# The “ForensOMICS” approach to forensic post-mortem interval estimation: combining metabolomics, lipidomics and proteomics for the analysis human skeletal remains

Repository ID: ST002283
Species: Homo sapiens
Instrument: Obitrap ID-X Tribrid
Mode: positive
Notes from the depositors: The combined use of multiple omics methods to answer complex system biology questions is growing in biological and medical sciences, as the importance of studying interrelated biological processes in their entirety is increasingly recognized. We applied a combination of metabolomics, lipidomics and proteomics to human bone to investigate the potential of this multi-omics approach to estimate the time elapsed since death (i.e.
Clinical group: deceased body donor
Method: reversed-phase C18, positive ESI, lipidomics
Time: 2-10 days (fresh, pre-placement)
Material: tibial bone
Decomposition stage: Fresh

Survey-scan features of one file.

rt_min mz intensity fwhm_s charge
1.97 532.353 5.4e5 6 -
1.97 1128.685 4.9e5 7 1
1.97 470.352 4.9e5 7 2
1.97 962.627 4.3e5 6 -
1.98 470.334 8.2e5 7 2
1.98 512.344 6.7e5 5 -
1.99 524.363 2.1e6 6 2
1.99 358.297 1.9e6 6 1
1.99 546.374 1.6e6 7 2
1.99 551.347 1.2e6 6 2
1.99 529.334 7.7e5 6 2
1.99 416.339 6.9e5 7 1
1.99 478.323 6.1e5 6 1
1.99 468.318 5.1e5 6 2
1.99 434.349 4.0e5 6 -
1.99 492.366 4.0e5 9 2
1.99 799.521 3.8e5 6 1
2.00 672.413 2.5e6 6 1
2.00 353.270 6.0e5 7 1
2.00 720.597 5.8e5 6 1
2.00 1074.717 4.8e5 8 -
2.01 382.297 4.9e5 8 -
2.02 502.349 2.6e6 7 2
2.02 996.606 1.7e6 5 1
2.02 628.386 1.6e6 5 1
2.02 878.606 1.2e6 6 1
2.02 738.469 9.9e5 6 -
2.02 1040.633 9.8e5 6 1
2.02 874.575 9.3e5 6 1
2.02 1030.690 7.9e5 6 1
2.02 918.601 7.2e5 7 -
2.02 922.632 6.1e5 6 1
2.02 831.552 5.8e5 6 -
2.02 782.495 5.3e5 6 1
2.03 480.337 2.8e6 6 2
2.03 942.638 2.7e6 6 1
2.03 834.580 2.6e6 6 1
2.03 438.381 2.6e6 11 -
2.03 952.580 2.0e6 6 1
2.03 986.664 1.8e6 5 1
